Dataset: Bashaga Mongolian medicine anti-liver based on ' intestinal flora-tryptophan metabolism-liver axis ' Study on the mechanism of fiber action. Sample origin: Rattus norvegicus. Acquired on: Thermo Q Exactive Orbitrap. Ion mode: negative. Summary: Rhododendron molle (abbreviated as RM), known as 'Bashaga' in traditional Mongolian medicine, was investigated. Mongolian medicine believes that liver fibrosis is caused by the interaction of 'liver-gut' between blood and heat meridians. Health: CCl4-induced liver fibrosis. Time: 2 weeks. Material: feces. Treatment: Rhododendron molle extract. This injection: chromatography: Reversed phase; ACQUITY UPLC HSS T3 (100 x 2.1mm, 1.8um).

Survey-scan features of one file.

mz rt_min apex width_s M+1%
176.825 4.92 2.6e5 48 -
491.242 4.92 2.5e5 11 -
262.769 4.92 2.5e5 45 -
401.200 4.92 2.1e5 11 -
260.772 4.92 2.0e5 43 -
369.137 4.92 1.9e5 11 -
325.202 4.92 1.8e5 28 -
307.119 4.92 1.3e5 15 -
586.321 4.92 1.2e5 17 -
437.291 4.92 1.1e5 22 -
559.348 4.92 1.1e5 22 -
149.993 4.92 1.1e5 28 -
568.122 4.92 1.0e5 9 -
280.622 4.92 1.0e5 13 -
570.365 4.92 9.8e4 11 -
612.316 4.92 9.6e4 22 -
107.340 4.92 5.6e4 9 -
813.552 4.95 2.3e5 11 -
361.202 4.95 1.5e5 11 -
725.459 4.95 1.3e5 9 -
601.269 4.95 1.2e5 9 -
417.264 4.95 1.1e5 26 -
483.295 4.95 9.9e4 24 -
403.179 4.95 7.8e4 28 -
385.169 4.95 7.3e4 13 -
391.249 4.99 2.2e5 11 -
470.275 4.99 2.2e5 11 -
293.139 4.99 1.6e5 9 -
337.203 4.99 1.6e5 13 -
407.252 4.99 9.6e4 11 -
502.289 4.99 9.5e4 9 -
449.200 4.99 7.2e4 26 -
254.148 4.99 6.3e4 22 -
429.264 5.03 4.7e5 9 -
349.238 5.03 2.9e5 9 -
407.150 5.03 2.3e5 9 -
357.134 5.03 2.1e5 11 -
473.253 5.03 1.6e5 15 -
297.171 5.03 1.5e5 15 -
593.359 5.03 1.4e5 6 -
433.296 5.03 1.3e5 20 -
309.127 5.03 1.3e5 35 -
566.333 5.03 1.2e5 9 -
499.271 5.03 1.1e5 11 -
467.302 5.03 1.1e5 49 -
303.109 5.03 9.8e4 26 -
304.914 5.03 8.7e4 39 -
381.264 5.03 7.3e4 9 -
441.241 5.03 6.7e4 15 -
323.125 5.03 6.1e4 22 -
243.899 5.06 4.8e5 24 -
285.207 5.06 3.8e5 9 -
323.153 5.06 2.4e5 11 -
331.155 5.06 1.6e5 9 -
611.344 5.06 1.5e5 24 -
498.250 5.06 1.4e5 15 -
224.871 5.06 1.4e5 39 -
159.878 5.06 1.3e5 41 -
198.852 5.06 1.1e5 41 -
207.918 5.06 9.2e4 35 -
289.788 5.06 8.2e4 39 -
181.917 5.06 5.9e4 13 -
154.932 5.06 5.2e4 15 -
409.260 5.06 5.0e4 28 -
420.229 5.10 5.5e5 7 27
245.895 5.10 1.9e5 22 -
466.234 5.10 1.7e5 7 -
222.874 5.10 1.6e5 71 -
201.801 5.10 1.4e5 28 -
257.819 5.10 1.2e5 28 -
255.822 5.10 9.9e4 37 -
222.829 5.10 8.2e4 37 -
495.278 5.10 7.3e4 15 -
242.943 5.10 7.1e4 26 -
187.941 5.10 7.1e4 37 -
359.280 5.10 6.6e4 15 -
221.842 5.10 5.6e4 15 -
148.966 5.10 5.5e4 30 -
207.931 5.10 4.8e4 24 -
409.223 5.10 4.6e4 22 -
176.034 5.10 4.5e4 22 -
307.119 5.13 5.9e5 7 26
343.072 5.13 5.7e5 9 -
385.238 5.13 5.6e5 11 28
471.242 5.13 4.2e5 15 27
449.185 5.13 3.4e5 9 -
315.109 5.13 2.4e5 28 -
537.379 5.13 2.1e5 9 -
529.320 5.13 1.9e5 13 -
431.243 5.13 1.9e5 11 -
376.216 5.13 1.6e5 11 -
264.767 5.13 1.1e5 48 -
235.926 5.13 9.9e4 48 -
511.238 5.13 9.1e4 11 -
511.364 5.13 7.9e4 26 -
219.845 5.13 7.9e4 15 -
457.261 5.13 7.7e4 35 -
463.270 5.13 7.4e4 28 -
472.279 5.13 6.2e4 11 -
383.244 5.13 5.2e4 13 -
395.208 5.13 5.1e4 17 -
267.160 5.17 3.6e5 11 -
272.056 5.17 3.4e5 9 -
225.055 5.17 2.0e5 9 -
385.206 5.17 1.6e5 15 -
631.278 5.17 6.0e4 17 -
225.926 5.21 3.3e5 43 -
209.948 5.21 2.9e5 24 19
170.883 5.21 2.5e5 26 -
327.181 5.21 2.4e5 13 -
204.956 5.21 1.9e5 54 -
636.246 5.21 1.5e5 11 -
395.153 5.21 1.4e5 9 -
221.118 5.21 1.4e5 6 -
443.242 5.21 1.4e5 11 -
554.348 5.21 1.4e5 11 -
224.826 5.21 1.2e5 20 -
507.277 5.21 1.2e5 9 -
287.791 5.21 1.1e5 32 -
164.926 5.21 8.4e4 45 -
240.902 5.21 7.0e4 15 -
661.489 5.21 6.1e4 22 -
195.905 5.24 4.8e5 22 -
522.352 5.24 3.9e5 11 -
541.316 5.24 3.6e5 13 38
124.890 5.24 3.6e5 22 -
186.897 5.24 3.5e5 19 -
501.286 5.24 3.2e5 24 -
191.854 5.24 2.8e5 45 -
201.847 5.24 2.7e5 45 -
145.861 5.24 2.2e5 43 -
185.865 5.24 2.0e5 32 -
483.206 5.24 2.0e5 11 -
469.226 5.24 1.8e5 15 -
139.872 5.24 1.8e5 17 -
619.256 5.24 1.4e5 13 -
455.242 5.24 1.3e5 13 -
212.884 5.24 1.2e5 35 -
603.284 5.24 1.1e5 11 -
103.919 5.24 1.0e5 26 -
158.846 5.24 9.9e4 50 -
161.875 5.24 9.2e4 35 -
320.886 5.24 8.0e4 26 -
397.259 5.24 8.0e4 35 -
166.832 5.24 7.8e4 15 -
227.128 5.24 7.4e4 9 -
305.080 5.24 7.2e4 11 -
203.844 5.24 6.3e4 26 -
226.869 5.24 6.3e4 39 -
213.916 5.24 6.0e4 15 -
465.305 5.24 4.9e4 24 -
591.319 5.28 4.1e5 11 -
435.275 5.28 3.7e5 19 24
190.928 5.28 2.8e5 54 -
321.207 5.28 1.7e5 9 -
469.296 5.28 1.1e5 9 -
315.611 5.28 8.5e4 24 -
563.268 5.28 7.7e4 13 -
521.258 5.32 4.7e5 11 44
495.296 5.32 4.3e5 9 33
357.174 5.32 3.1e5 15 -
476.310 5.32 2.0e5 39 -
162.019 5.32 1.2e5 90 -
535.237 5.32 1.2e5 13 -
315.127 5.32 9.9e4 39 -
569.313 5.35 4.2e5 28 21
317.066 5.35 3.8e5 9 -
251.092 5.35 3.6e5 9 -
572.320 5.35 3.6e5 13 41
651.411 5.35 2.2e5 9 -
583.291 5.35 2.0e5 17 -
173.830 5.35 1.8e5 62 -
285.126 5.35 1.7e5 9 -
502.289 5.35 1.6e5 15 -
243.160 5.35 1.5e5 9 -
617.300 5.35 1.5e5 11 -
255.160 5.35 1.2e5 15 -
316.117 5.35 8.5e4 13 -
401.233 5.35 8.0e4 24 -
623.318 5.35 6.6e4 13 -
175.959 5.35 6.1e4 13 -
359.244 5.39 4.3e5 9 -
650.381 5.39 3.8e5 9 37
208.936 5.39 2.2e5 54 -
383.223 5.39 1.2e5 11 -
311.223 5.39 8.8e4 22 -
181.071 5.39 7.6e4 19 -
521.294 5.39 6.3e4 22 -
588.337 5.39 5.8e4 9 -
457.296 5.42 4.6e5 23 -
503.232 5.46 5.0e5 11 40
484.339 5.46 3.7e5 13 -
351.184 5.46 1.4e5 9 -
224.908 5.46 1.3e5 24 -
280.626 5.46 1.3e5 17 -
549.252 5.46 1.1e5 15 -
136.871 5.46 1.1e5 11 -
393.265 5.46 6.7e4 15 -
445.296 5.50 5.2e5 21 32
135.970 5.50 3.9e5 34 -
349.202 5.50 3.6e5 11 -
468.260 5.50 1.5e5 11 -
383.208 5.50 1.4e5 9 -
331.249 5.50 1.4e5 9 -
605.203 5.50 1.4e5 23 -
405.195 5.50 1.3e5 9 -
528.319 5.50 1.3e5 11 -
547.273 5.50 9.9e4 9 -
441.241 5.50 9.2e4 11 -
506.319 5.50 8.9e4 11 -
568.349 5.50 7.9e4 9 -
507.368 5.50 7.3e4 13 -
176.961 5.53 5.1e5 90 -
191.945 5.53 5.0e5 150 -
499.287 5.53 4.3e5 11 -
659.318 5.53 3.3e5 21 -
544.177 5.53 3.2e5 9 -
533.348 5.53 2.6e5 9 -
433.296 5.53 2.5e5 11 -
517.158 5.53 2.5e5 13 -
438.240 5.53 2.4e5 9 -
496.336 5.53 2.1e5 30 -
552.127 5.53 2.1e5 34 -
483.332 5.53 1.8e5 17 -
527.150 5.53 1.5e5 9 -
433.223 5.53 1.4e5 11 -
102.947 5.53 1.3e5 35 -
126.880 5.53 1.3e5 11 -
379.249 5.53 1.2e5 11 -
171.019 5.53 1.2e5 180 -
153.899 5.53 1.2e5 22 -
518.320 5.53 1.2e5 17 -
129.974 5.53 1.1e5 52 -
548.285 5.53 1.0e5 13 -
529.147 5.53 9.2e4 11 -
409.205 5.53 7.5e4 9 -
415.318 5.53 7.3e4 11 -
650.262 5.53 7.2e4 13 -
556.121 5.53 6.7e4 13 -
556.353 5.53 6.6e4 19 -
583.385 5.53 6.3e4 15 -
551.245 5.53 5.7e4 9 -
554.123 5.57 1.6e5 34 -
197.889 5.57 1.2e5 45 -
586.321 5.57 9.1e4 19 -
607.291 5.57 8.1e4 9 -
211.882 5.57 5.2e4 11 -
879.633 5.60 5.2e5 8 -
527.187 5.60 4.9e5 25 -
419.244 5.60 3.6e5 13 -
580.198 5.60 2.9e5 28 -
353.200 5.60 2.7e5 15 -
553.374 5.60 2.2e5 13 -
523.364 5.60 2.1e5 25 -
935.516 5.60 2.1e5 21 -
797.556 5.60 2.0e5 10 -
508.335 5.60 1.8e5 21 -
409.259 5.60 1.5e5 10 -
573.346 5.60 9.0e4 30 -
165.018 5.64 5.8e5 12 -
841.617 5.64 5.7e5 12 27
517.317 5.64 5.3e5 17 -
821.533 5.64 5.2e5 8 -
469.296 5.64 5.0e5 15 -
112.984 5.64 4.2e5 19 -
873.546 5.64 4.1e5 15 -
473.291 5.64 4.0e5 15 -
555.353 5.64 3.5e5 10 -
513.343 5.64 3.2e5 15 -
458.299 5.64 3.1e5 13 -
475.343 5.64 3.1e5 8 -
495.369 5.64 3.1e5 12 -
455.280 5.64 2.5e5 8 -
539.269 5.64 2.3e5 8 -
529.320 5.64 1.7e5 17 -
571.330 5.64 1.6e5 28 -
535.220 5.64 1.6e5 25 -
311.169 5.64 1.6e5 13 -
509.257 5.64 1.6e5 15 -
951.489 5.64 1.3e5 19 -
301.166 5.64 1.3e5 21 -
525.380 5.64 1.2e5 21 -
311.150 5.64 1.1e5 17 -
457.282 5.64 1.1e5 11 -
401.088 5.64 1.0e5 23 -
529.284 5.67 6.0e5 10 37
513.290 5.67 5.9e5 10 -
375.185 5.67 5.6e5 8 -
160.024 5.67 5.6e5 10 -
417.195 5.67 5.5e5 8 -
280.124 5.67 5.4e5 36 -
461.327 5.67 5.2e5 13 -
545.209 5.67 5.2e5 8 -
851.551 5.67 4.9e5 8 38
309.174 5.67 4.8e5 10 -
539.358 5.67 4.7e5 10 -
617.379 5.67 4.6e5 8 -
865.618 5.67 4.6e5 13 55
527.304 5.67 4.3e5 12 -
547.293 5.67 4.1e5 10 -
864.605 5.67 4.1e5 12 -
543.299 5.67 4.0e5 8 -
491.210 5.67 3.9e5 12 -
509.348 5.67 3.9e5 12 42
521.312 5.67 3.8e5 17 -
541.283 5.67 3.8e5 13 -
585.309 5.67 3.6e5 10 -
589.230 5.67 3.5e5 15 -
109.323 5.67 3.5e5 8 -
511.272 5.67 3.5e5 13 -
401.200 5.67 3.4e5 10 -
339.200 5.67 3.4e5 10 -
557.314 5.67 3.4e5 10 -
337.205 5.67 3.3e5 12 -
557.369 5.67 3.3e5 12 -
423.275 5.67 3.2e5 23 -
891.497 5.67 3.2e5 8 -
655.442 5.67 3.2e5 13 -
443.279 5.67 3.2e5 10 -
924.501 5.67 3.1e5 10 -
549.289 5.67 2.9e5 15 -
103.332 5.67 2.2e5 10 -
657.458 5.67 1.8e5 15 -
483.297 5.67 1.8e5 25 -
103.334 5.67 1.8e5 8 -
529.338 5.67 1.8e5 13 -
439.180 5.67 1.6e5 12 -
543.335 5.67 1.4e5 15 -
397.225 5.67 1.4e5 17 -
469.261 5.67 1.4e5 36 -
525.253 5.67 1.2e5 34 -
545.311 5.67 1.2e5 15 -
451.306 5.67 1.2e5 19 -
571.293 5.67 1.1e5 17 -
447.276 5.67 1.0e5 23 -
505.354 5.71 5.3e5 10 34
449.243 5.71 3.5e5 10 -
572.343 5.71 3.4e5 15 -
381.231 5.71 3.1e5 21 -
481.317 5.71 3.1e5 10 -
554.205 5.71 2.6e5 23 -
578.218 5.71 2.5e5 19 -
585.400 5.71 2.5e5 21 -
470.276 5.71 2.3e5 17 -
547.206 5.71 2.1e5 13 -
535.364 5.71 2.0e5 17 -
465.286 5.71 2.0e5 15 -
383.242 5.71 1.7e5 21 -
529.185 5.71 1.2e5 21 -
879.596 5.71 9.9e4 21 -
936.519 5.71 9.8e4 17 -
462.321 5.74 4.7e5 8 -
327.217 5.74 3.4e5 8 -
605.276 5.74 3.2e5 8 -
449.291 5.74 2.9e5 23 -
403.285 5.74 1.3e5 6 -
469.329 5.77 3.5e5 8 -
459.179 5.77 2.6e5 11 -
178.977 5.77 1.3e5 26 -
506.320 5.77 9.2e4 8 -
126.880 5.77 8.2e4 8 -
529.147 5.77 4.9e4 8 -
148.966 5.77 4.8e4 26 -
680.328 5.81 4.8e5 8 -
633.303 5.81 2.8e5 8 -
224.908 5.81 1.7e5 13 -
544.177 5.81 1.6e5 8 -
162.019 5.81 1.5e5 98 -
153.899 5.81 1.5e5 13 -
591.318 5.81 1.3e5 9 -
355.249 5.81 1.1e5 13 -
484.276 5.81 9.2e4 17 -
570.365 5.81 8.9e4 15 -
439.270 5.81 4.5e4 17 -
407.211 5.84 5.8e5 13 21
549.252 5.84 4.4e5 9 23
403.249 5.84 3.4e5 11 30
528.318 5.84 1.2e5 11 -
487.174 5.84 1.1e5 13 -
863.603 5.88 4.8e5 11 -
262.769 5.88 1.4e5 32 -
624.202 5.88 1.3e5 9 -
601.268 5.88 1.3e5 13 -
586.403 5.88 9.1e4 17 -
441.285 5.88 7.4e4 21 -
493.263 5.88 7.3e4 15 -
605.178 5.88 7.2e4 11 -
463.270 5.88 5.7e4 21 -
190.858 5.88 3.5e4 13 -
583.385 5.88 3.1e4 19 -
409.286 5.92 1.4e5 6 -
507.278 5.92 1.0e5 13 -
419.292 5.92 9.7e4 21 -
309.207 5.92 8.3e4 17 -
496.373 5.92 7.3e4 15 -
451.216 5.92 6.9e4 11 -
889.583 5.95 4.3e5 6 -
584.284 5.95 3.5e5 9 -
489.359 5.95 3.5e5 13 35
307.191 5.95 3.3e5 9 -
